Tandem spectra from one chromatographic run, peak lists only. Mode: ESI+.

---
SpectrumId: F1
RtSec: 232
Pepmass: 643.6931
mzs: [244.1180, 524.2957, 425.2319, 384.2072, 354.1975, 226.1089, 226.1450, 201.1140, 173.1203, 525.2985, 147.0691, 86.0923, 129.0957, 384.7089]
intensities: [100, 72, 44, 41, 37, 34, 33, 28, 23, 23, 23, 19, 18, 17]

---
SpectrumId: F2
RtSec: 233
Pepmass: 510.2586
mzs: [244.1552, 120.0749, 129.0970, 226.1085, 166.0791, 468.2294, 508.1990, 183.1407, 462.2604, 243.1218, 462.7635, 147.1056, 70.0617, 237.1147]
intensities: [100, 92, 83, 78, 67, 51, 46, 40, 37, 36, 36, 34, 30, 29]

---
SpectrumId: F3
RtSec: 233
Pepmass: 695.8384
mzs: [217.1087, 203.0757, 244.1184, 86.0925, 218.1110, 169.0900, 226.1445, 175.0814, 524.2968, 316.1553, 640.8177, 70.0619, 136.0700, 226.1086]
intensities: [100, 29, 26, 19, 13, 11, 11, 10, 9, 9, 8, 8, 8, 7]

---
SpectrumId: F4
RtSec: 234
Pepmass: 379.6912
mzs: [245.1030, 171.1411, 199.1351, 217.1239, 120.0748, 70.0622, 141.0956, 169.0893, 72.0776, 270.1688, 252.1586, 174.1197, 246.1067, 200.1381]
intensities: [100, 91, 80, 60, 57, 48, 46, 41, 28, 19, 16, 12, 11, 10]

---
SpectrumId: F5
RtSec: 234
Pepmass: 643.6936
mzs: [244.1182, 524.2960, 425.2320, 226.1081, 226.1449, 354.1984, 384.2072, 201.1142, 86.0923, 147.0695, 173.1208, 525.2997, 129.0958, 169.1259]
intensities: [100, 75, 53, 47, 42, 41, 38, 35, 34, 30, 27, 25, 21, 18]

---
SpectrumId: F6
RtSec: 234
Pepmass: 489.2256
mzs: [403.1584, 272.1230, 166.0783, 120.0755, 375.1660, 315.1641, 255.0979, 404.1601, 101.0662, 183.1416, 386.1359, 273.1260, 188.0863, 237.1133]
intensities: [100, 71, 60, 59, 44, 40, 25, 18, 16, 14, 14, 14, 14, 12]

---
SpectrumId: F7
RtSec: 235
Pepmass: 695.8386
mzs: [217.1086, 203.0749, 86.0919, 218.1121, 169.0894, 175.0822, 244.1186, 316.1536, 640.8176, 70.0615, 641.3201, 216.0882, 198.0786, 226.1445]
intensities: [100, 31, 15, 14, 12, 11, 10, 10, 9, 8, 8, 7, 7, 7]

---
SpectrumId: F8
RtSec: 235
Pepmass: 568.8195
mzs: [186.1177, 226.1114, 244.1577, 468.2308, 462.2674, 339.1919, 141.0972, 462.7683, 169.0915, 198.1172, 127.0822, 243.1269, 214.1115, 469.2339]
intensities: [100, 56, 53, 50, 38, 26, 25, 22, 22, 15, 14, 13, 12, 12]

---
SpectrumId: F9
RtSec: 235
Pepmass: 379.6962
mzs: [171.1434, 245.1054, 199.1378, 217.1261, 120.0772, 141.0973, 169.0912, 70.0632, 72.0778, 244.1585, 86.0931, 147.1082, 186.1168, 270.1752]
intensities: [100, 96, 77, 67, 57, 51, 51, 36, 28, 26, 20, 17, 17, 16]

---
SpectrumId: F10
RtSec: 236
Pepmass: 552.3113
mzs: [199.1749, 129.0980, 86.0935, 227.1680, 317.2090, 230.1052, 136.0717, 331.1522, 200.1779, 313.1418, 430.2185, 212.0951, 260.1352, 185.1593]
intensities: [100, 82, 68, 50, 31, 29, 25, 25, 22, 22, 21, 21, 17, 17]

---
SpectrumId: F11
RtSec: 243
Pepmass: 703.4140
mzs: [244.1256, 147.0740, 245.1284, 634.4199, 226.1520, 227.0994, 201.1210, 635.4216, 296.1930, 438.3017, 529.2905, 130.0477, 440.2447, 86.0949]
intensities: [100, 17, 13, 10, 8, 5, 4, 4, 4, 4, 3, 3, 3, 2]

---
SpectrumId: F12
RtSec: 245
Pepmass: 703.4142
mzs: [244.1256, 147.0739, 245.1286, 226.1519, 634.4211, 201.1202, 227.0992, 296.1935, 438.3017, 130.0473, 635.4223, 86.0946, 529.2927, 173.1250]
intensities: [100, 20, 14, 9, 8, 6, 6, 4, 4, 3, 3, 3, 3, 3]

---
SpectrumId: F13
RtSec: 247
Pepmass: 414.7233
mzs: [142.1202, 245.1099, 340.2189, 241.1882, 120.0784, 269.1817, 143.1236, 70.0646, 129.1011, 341.2235, 86.0956, 217.1301, 242.1901, 141.1004]
intensities: [100, 18, 18, 17, 17, 16, 8, 7, 5, 4, 4, 4, 3, 3]

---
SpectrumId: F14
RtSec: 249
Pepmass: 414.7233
mzs: [142.1203, 241.1866, 340.2187, 229.1301, 269.1806, 120.0782, 245.1101, 143.1228, 70.0642, 141.1007, 169.0936, 341.2247, 170.0603, 121.0832]
intensities: [100, 19, 18, 16, 16, 15, 15, 13, 10, 5, 5, 5, 4, 4]

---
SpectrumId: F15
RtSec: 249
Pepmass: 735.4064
mzs: [244.1266, 230.1087, 156.1351, 129.1001, 245.1105, 147.0725, 159.0882, 315.1396, 343.1948, 226.1512, 634.4203, 724.4064, 271.1624, 599.3343]
intensities: [100, 53, 38, 19, 17, 15, 11, 10, 9, 9, 9, 8, 8, 7]

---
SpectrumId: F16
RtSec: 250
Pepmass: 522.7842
mzs: [143.1154, 129.1002, 335.1704, 211.1412, 183.1464, 171.1103, 242.1829, 329.6980, 86.0946, 314.1310, 324.2240, 217.0790, 144.1176, 171.0737]
intensities: [100, 38, 29, 29, 27, 22, 16, 14, 14, 11, 10, 9, 9, 8]

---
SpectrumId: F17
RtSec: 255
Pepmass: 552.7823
mzs: [230.1103, 136.0734, 217.1307, 235.1407, 403.1928, 213.0820, 245.1247, 70.0645, 346.1707, 183.1473, 231.1132, 263.1350, 133.0587, 256.1266]
intensities: [100, 36, 23, 17, 17, 16, 16, 13, 13, 12, 11, 8, 8, 7]

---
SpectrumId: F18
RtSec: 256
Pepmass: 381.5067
mzs: [136.0735, 374.1734, 290.1301, 120.0783, 371.6581, 374.6731, 353.1490, 312.1470, 342.1609, 303.1279, 281.1225, 372.1701, 137.0733, 338.6535]
intensities: [100, 59, 33, 23, 22, 21, 16, 15, 12, 12, 12, 11, 10, 10]

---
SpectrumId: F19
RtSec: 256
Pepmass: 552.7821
mzs: [230.1100, 136.0731, 217.1312, 213.0842, 245.1244, 235.1411, 403.1924, 231.1125, 346.1704, 183.1467, 70.0643, 133.0586, 256.1255, 263.1356]
intensities: [100, 32, 23, 17, 17, 16, 15, 12, 12, 11, 11, 9, 7, 7]

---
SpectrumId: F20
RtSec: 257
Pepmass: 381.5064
mzs: [136.0737, 374.1745, 325.6512, 290.1313, 371.6583, 326.1515, 374.6690, 353.1514, 352.6558, 312.1417, 281.1252, 365.1681, 372.1674, 72.0789]
intensities: [100, 59, 31, 28, 28, 24, 22, 18, 17, 16, 15, 14, 14, 13]

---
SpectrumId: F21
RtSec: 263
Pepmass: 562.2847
mzs: [263.1348, 200.1002, 136.0730, 264.1396, 269.1196, 183.0731, 426.1934, 271.1351, 287.1321, 70.0642, 201.1193, 382.2016, 400.2108, 399.1937]
intensities: [100, 35, 30, 17, 10, 10, 9, 9, 8, 8, 8, 7, 6, 5]

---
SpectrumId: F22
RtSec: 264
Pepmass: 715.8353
mzs: [279.1297, 280.1334, 578.2458, 233.1241, 528.2432, 695.3085, 579.2491, 120.0775, 230.1388, 560.2396, 261.1218, 263.1355, 540.2472, 450.1951]
intensities: [100, 20, 11, 11, 6, 6, 6, 6, 5, 5, 5, 5, 5, 5]

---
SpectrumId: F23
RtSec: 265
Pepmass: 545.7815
mzs: [120.0785, 403.1706, 279.1667, 272.1317, 293.1583, 371.1837, 101.0693, 191.1150, 404.1741, 375.1766, 121.0822, 255.1049, 188.0912, 132.0999]
intensities: [100, 60, 20, 19, 17, 16, 14, 12, 10, 10, 10, 9, 8, 8]

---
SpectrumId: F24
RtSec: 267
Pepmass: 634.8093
mzs: [279.1295, 263.1345, 280.1331, 136.0731, 243.1044, 233.1245, 357.1448, 183.1460, 185.1623, 228.1317, 70.0627, 617.3000, 211.1391, 86.0943]
intensities: [100, 33, 22, 15, 12, 12, 10, 9, 8, 8, 8, 8, 7, 7]

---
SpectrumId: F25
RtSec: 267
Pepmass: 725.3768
mzs: [263.1352, 201.1204, 300.1873, 426.1967, 173.1258, 264.1382, 301.1905, 136.0730, 463.2494, 427.1998, 202.1235, 261.1196, 255.1668, 235.1410]
intensities: [100, 61, 55, 25, 18, 17, 10, 10, 9, 7, 6, 5, 5, 4]

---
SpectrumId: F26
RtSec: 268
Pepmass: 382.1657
mzs: [120.0791, 184.0712, 262.1121, 343.1585, 316.1486, 121.0818, 244.0965, 107.0489, 265.1166, 325.1503, 260.1298, 201.1462, 335.0855, 293.1307]
intensities: [100, 24, 14, 13, 12, 11, 9, 6, 6, 6, 6, 6, 6, 5]

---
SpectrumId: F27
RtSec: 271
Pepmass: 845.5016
mzs: [845.5011, 339.1985, 452.2807, 615.3416, 714.4084, 211.1411, 502.2591, 183.1464, 601.3256, 715.4099, 292.1255, 587.3472, 616.3448, 732.4186]
intensities: [100, 36, 30, 26, 23, 22, 19, 13, 12, 10, 10, 10, 10, 9]

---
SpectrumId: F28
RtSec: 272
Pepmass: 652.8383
mzs: [230.1103, 201.1208, 300.1878, 173.1261, 231.1137, 213.0840, 585.3308, 613.3253, 346.1722, 403.1927, 245.1252, 136.0731, 70.0647, 183.1459]
intensities: [100, 35, 23, 20, 13, 12, 11, 10, 9, 8, 7, 6, 6, 6]

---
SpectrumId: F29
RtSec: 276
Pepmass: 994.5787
mzs: [766.4340, 994.5773, 653.3515, 566.3212, 453.2395, 767.4369, 794.4652, 748.4238, 340.1564, 635.3414, 749.4161, 654.3543, 567.3233, 636.3321]
intensities: [100, 93, 69, 65, 59, 44, 41, 39, 36, 31, 30, 26, 20, 20]

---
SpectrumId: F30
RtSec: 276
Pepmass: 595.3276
mzs: [188.0675, 251.1463, 461.2804, 223.1516, 205.0941, 211.1409, 292.1246, 183.1460, 421.2749, 110.0691, 159.0889, 308.1933, 462.2828, 402.1712]
intensities: [100, 83, 76, 73, 69, 66, 62, 38, 34, 30, 27, 23, 23, 21]

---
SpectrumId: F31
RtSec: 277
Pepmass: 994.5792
mzs: [766.4341, 994.5786, 653.3522, 566.3216, 453.2394, 767.4373, 340.1567, 794.4653, 748.4246, 635.3419, 749.4169, 654.3558, 636.3350, 567.3245]
intensities: [100, 91, 69, 67, 66, 43, 42, 41, 40, 33, 31, 27, 22, 19]

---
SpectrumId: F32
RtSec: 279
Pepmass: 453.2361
mzs: [120.0782, 227.0999, 217.1300, 166.0832, 245.1245, 199.1040, 72.0809, 326.1616, 268.1639, 171.1105, 218.1338, 169.0950, 70.0669, 298.1729]
intensities: [100, 71, 58, 58, 36, 35, 22, 21, 14, 13, 13, 13, 12, 10]

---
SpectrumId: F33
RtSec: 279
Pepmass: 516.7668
mzs: [516.7652, 460.2265, 345.6619, 460.7275, 173.1267, 388.6967, 290.1149, 332.1563, 389.1989, 346.1588, 416.7106, 411.7012, 461.2297, 267.1014]
intensities: [100, 55, 34, 32, 27, 25, 24, 18, 14, 14, 14, 13, 12, 11]

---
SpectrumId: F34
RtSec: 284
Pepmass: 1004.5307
mzs: [491.2431, 735.3604, 1004.5305, 736.3633, 806.3962, 326.1664, 492.2459, 839.4535, 227.0992, 570.2838, 514.2947, 471.2170, 807.3994, 737.3664]
intensities: [100, 99, 95, 45, 30, 28, 27, 21, 20, 19, 16, 15, 15, 11]

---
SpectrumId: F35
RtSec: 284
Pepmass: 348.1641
mzs: [326.1396, 120.0785, 72.0802, 317.1352, 285.1231, 262.1207, 340.1358, 319.0922, 284.1288, 222.0972, 221.0920, 275.1262, 228.0996, 327.1416]
intensities: [100, 48, 17, 16, 16, 12, 10, 10, 10, 10, 10, 9, 9, 9]

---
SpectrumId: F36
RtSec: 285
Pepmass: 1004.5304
mzs: [491.2429, 735.3599, 1004.5298, 736.3631, 326.1662, 806.3958, 492.2461, 227.0989, 570.2837, 839.4532, 471.2169, 514.2948, 807.3993, 245.1247]
intensities: [100, 90, 73, 41, 30, 28, 27, 21, 19, 18, 16, 16, 13, 11]

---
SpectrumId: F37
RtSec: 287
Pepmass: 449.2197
mzs: [120.0784, 351.8391, 352.1743, 414.2094, 308.8247, 384.6868, 336.1582, 309.1612, 236.7906, 324.1617, 414.7098, 405.6979, 354.6786, 276.8111]
intensities: [100, 100, 79, 54, 40, 35, 30, 29, 29, 25, 24, 24, 23, 22]

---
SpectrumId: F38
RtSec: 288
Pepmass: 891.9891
mzs: [891.9897, 292.1254, 421.1665, 136.0734, 342.2346, 681.4085, 181.0946, 681.9109, 730.3658, 197.1256, 169.1310, 275.0992, 617.2840, 422.1700]
intensities: [100, 95, 69, 51, 40, 34, 34, 27, 20, 18, 17, 17, 15, 15]

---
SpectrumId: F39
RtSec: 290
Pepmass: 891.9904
mzs: [292.1254, 891.9899, 136.0733, 421.1669, 181.0945, 342.2343, 681.4078, 169.1310, 197.1259, 681.9106, 275.0987, 211.1414, 293.1279, 422.1700]
intensities: [100, 71, 66, 62, 44, 39, 27, 24, 23, 22, 21, 16, 16, 16]

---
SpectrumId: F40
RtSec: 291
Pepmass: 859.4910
mzs: [859.4902, 258.1049, 730.9417, 230.1100, 169.1310, 731.4431, 850.9869, 850.4858, 197.1257, 441.3014, 437.1981, 615.8623, 851.4877, 231.1672]
intensities: [100, 60, 50, 48, 46, 46, 45, 42, 36, 31, 29, 28, 26, 26]

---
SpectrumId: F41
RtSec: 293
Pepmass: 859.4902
mzs: [859.4911, 258.1045, 169.1310, 230.1101, 730.9408, 197.1256, 731.4432, 850.9866, 441.3009, 850.4850, 240.0939, 231.1670, 437.1978, 615.8625]
intensities: [100, 72, 64, 60, 47, 46, 44, 42, 39, 35, 34, 33, 32, 28]

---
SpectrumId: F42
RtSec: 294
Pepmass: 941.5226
mzs: [941.5221, 292.1249, 421.1659, 136.0731, 441.3008, 730.9417, 181.0942, 730.3665, 731.4429, 825.9411, 882.4824, 826.4424, 882.9834, 617.2844]
intensities: [100, 55, 47, 30, 21, 21, 18, 17, 16, 14, 13, 12, 12, 12]

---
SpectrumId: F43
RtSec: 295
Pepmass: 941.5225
mzs: [941.5227, 292.1249, 421.1658, 136.0732, 441.3012, 181.0942, 730.9421, 730.3666, 731.4430, 825.9415, 826.4429, 617.2842, 882.4838, 882.9840]
intensities: [100, 62, 50, 36, 22, 22, 22, 18, 17, 14, 13, 13, 13, 12]

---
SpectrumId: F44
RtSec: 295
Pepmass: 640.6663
mzs: [136.0733, 181.0942, 292.1242, 169.1318, 137.0757, 275.0994, 147.0407, 421.1650, 264.1295, 258.0719, 119.0466, 182.0968, 202.0820, 197.1260]
intensities: [100, 31, 24, 9, 8, 7, 6, 5, 5, 5, 5, 5, 4, 4]

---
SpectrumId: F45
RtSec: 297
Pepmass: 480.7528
mzs: [136.0733, 292.1232, 181.0940, 457.7260, 421.1661, 169.1323, 84.0429, 275.1016, 227.0993, 137.0772, 70.0652, 352.6591, 147.0440, 338.1327]
intensities: [100, 24, 20, 10, 10, 9, 9, 9, 8, 7, 7, 7, 7, 7]

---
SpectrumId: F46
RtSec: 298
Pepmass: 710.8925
mzs: [227.0994, 686.4253, 491.2443, 326.1667, 199.1048, 265.1509, 687.4276, 615.3895, 392.2412, 166.0836, 228.1023, 492.2476, 578.8209, 392.7444]
intensities: [100, 57, 45, 39, 35, 24, 24, 21, 19, 15, 15, 14, 13, 11]

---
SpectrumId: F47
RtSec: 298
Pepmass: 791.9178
mzs: [227.0996, 491.2438, 326.1657, 199.1053, 265.1514, 166.0834, 492.2489, 633.3319, 735.3651, 266.1534, 298.1692, 632.8329, 765.4117, 397.7231]
intensities: [100, 61, 45, 25, 22, 18, 16, 11, 11, 11, 10, 10, 9, 9]

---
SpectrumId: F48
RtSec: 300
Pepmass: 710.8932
mzs: [227.0992, 686.4261, 491.2440, 326.1671, 199.1050, 687.4291, 265.1511, 615.3896, 392.2421, 228.1018, 166.0835, 253.1626, 492.2471, 658.4341]
intensities: [100, 57, 40, 39, 39, 29, 25, 22, 19, 14, 13, 13, 11, 11]

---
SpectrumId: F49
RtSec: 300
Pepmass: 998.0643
mzs: [998.0640, 534.2484, 405.2084, 258.1046, 441.3015, 249.1562, 730.9429, 277.1507, 843.4476, 535.2519, 882.4819, 731.4435, 730.3665, 882.9835]
intensities: [100, 48, 46, 29, 26, 22, 16, 16, 16, 14, 13, 13, 13, 12]

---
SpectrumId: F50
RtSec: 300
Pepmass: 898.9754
mzs: [725.4092, 489.2310, 583.3163, 227.0993, 707.3986, 726.4120, 626.3425, 296.1931, 230.1105, 340.1823, 331.1570, 584.3191, 395.2602, 455.2595]
intensities: [100, 77, 76, 53, 41, 40, 38, 33, 33, 32, 30, 25, 25, 20]

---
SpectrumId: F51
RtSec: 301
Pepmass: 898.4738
mzs: [725.4093, 583.3167, 489.2318, 227.0998, 726.4124, 707.3984, 296.1929, 626.3419, 230.1107, 331.1567, 340.1821, 395.2603, 584.3190, 455.2601]
intensities: [100, 81, 80, 65, 40, 40, 39, 38, 38, 37, 36, 29, 28, 24]

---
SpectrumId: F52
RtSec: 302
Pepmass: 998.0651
mzs: [998.0654, 405.2087, 534.2496, 258.1053, 441.3016, 249.1562, 277.1505, 292.1253, 421.1667, 843.4476, 136.0733, 730.9419, 535.2516, 101.0688]
intensities: [100, 75, 65, 54, 36, 33, 28, 26, 26, 24, 23, 20, 19, 18]

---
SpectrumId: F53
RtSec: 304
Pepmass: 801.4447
mzs: [437.1976, 169.1313, 338.1302, 409.2029, 342.2339, 183.1468, 211.1408, 550.2807, 438.2004, 197.1244, 410.2047, 339.1343, 681.4106, 70.0639]
intensities: [100, 97, 70, 66, 61, 35, 30, 27, 24, 21, 16, 14, 14, 13]

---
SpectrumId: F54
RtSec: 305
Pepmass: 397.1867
mzs: [120.0784, 375.6737, 326.1389, 334.1533, 376.1732, 103.0528, 311.1525, 121.0814, 389.6698, 219.1466, 376.6748, 349.1459, 334.6609, 336.1606]
intensities: [100, 28, 25, 15, 13, 13, 12, 10, 7, 6, 5, 5, 4, 4]

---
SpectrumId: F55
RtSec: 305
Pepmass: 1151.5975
mzs: [735.3610, 1151.5963, 491.2440, 736.3621, 661.3588, 326.1671, 417.2425, 806.3969, 346.2084, 492.2465, 570.2838, 227.0988, 247.1405, 662.3627]
intensities: [100, 91, 90, 41, 31, 28, 28, 28, 26, 22, 20, 19, 19, 17]

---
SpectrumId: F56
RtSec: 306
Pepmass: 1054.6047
mzs: [1054.6045, 647.3306, 292.1251, 227.1721, 421.1660, 441.3009, 648.3336, 518.2903, 136.0730, 956.5311, 199.1774, 534.2484, 390.2331, 939.5244]
intensities: [100, 45, 23, 22, 21, 20, 16, 16, 15, 12, 12, 11, 11, 11]

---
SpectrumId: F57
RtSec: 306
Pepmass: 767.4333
mzs: [227.0992, 491.2429, 326.1667, 199.1047, 265.1508, 728.4725, 448.7841, 492.2467, 635.3625, 471.2168, 298.1727, 228.1028, 449.2838, 245.1246]
intensities: [100, 59, 47, 31, 23, 21, 16, 16, 14, 11, 11, 11, 11, 10]

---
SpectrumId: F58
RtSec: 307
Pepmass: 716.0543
mzs: [199.1777, 136.0726, 227.1720, 716.0553, 86.0949, 292.1252, 181.0938, 200.1798, 231.1655, 183.1466, 249.1547, 640.6669, 258.1046, 677.0251]
intensities: [100, 97, 61, 60, 52, 27, 19, 16, 14, 12, 11, 11, 11, 11]

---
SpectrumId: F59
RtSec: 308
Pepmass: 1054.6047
mzs: [1054.6047, 647.3311, 292.1251, 421.1658, 227.1723, 441.3012, 518.2904, 648.3343, 136.0732, 199.1778, 390.2334, 534.2491, 956.5319, 258.1052]
intensities: [100, 57, 30, 30, 29, 27, 22, 21, 20, 16, 15, 15, 14, 13]

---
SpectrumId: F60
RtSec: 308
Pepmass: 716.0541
mzs: [199.1781, 136.0729, 86.0944, 227.1724, 716.0552, 292.1245, 181.0935, 231.1673, 200.1803, 169.1290, 601.3093, 677.0257, 676.3556, 639.3382]
intensities: [100, 98, 62, 51, 42, 19, 18, 18, 15, 13, 12, 12, 10, 9]

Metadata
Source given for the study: food metagenome
Acquired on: maXis
Study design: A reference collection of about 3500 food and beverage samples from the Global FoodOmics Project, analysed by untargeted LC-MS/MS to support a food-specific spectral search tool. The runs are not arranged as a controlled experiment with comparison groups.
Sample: material: food and beverage; extract: ethanol; method: C18 RP-UHPLC, Bruker maXis Impact Q-TOF, positive mode LC-MS/MS
Data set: Global Foodomics dataset 3500
Keywords: food
